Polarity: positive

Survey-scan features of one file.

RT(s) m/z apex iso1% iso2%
997 624.636 3.4e1 - -
997 710.747 7.1e0 - -
998 578.574 4.2e1 - -
998 562.544 3.4e1 - -
998 692.692 2.3e1 - -
998 704.715 1.9e1 - -
998 545.479 1.6e1 - -
998 645.621 1.6e1 - -
998 443.347 1.4e1 - -
998 157.086 8.9e0 - -
998 618.599 4.4e1 - -
998 605.589 2.7e1 - -
998 510.505 2.0e1 - -
998 702.696 1.5e1 - -
998 698.661 1.4e1 - -
998 100.515 9.7e0 - -
999 112.018 2.1e1 - -
999 572.526 2.1e1 - -
999 143.968 1.6e1 - -
1000 436.355 4.2e1 - -
1000 805.578 2.8e1 - -
1000 597.630 1.8e1 - -
1000 509.474 1.1e1 - -
1000 610.188 1.1e1 - -
1000 632.625 3.0e1 - -
1000 581.578 2.6e1 - -
1000 688.690 2.4e1 - -
1000 537.519 2.1e1 - -
1000 549.531 2.0e1 - -
1000 539.543 1.8e1 - -
1000 699.714 6.1e0 - -
1001 566.576 4.3e1 - -
1001 591.566 2.4e1 - -
1001 524.520 2.4e1 - -
1001 141.962 1.4e1 - -
1001 507.459 1.3e1 - -
1001 438.370 8.1e0 - -
1001 158.970 6.1e0 - -
1001 647.633 2.2e1 - -
1001 496.500 1.7e1 - -
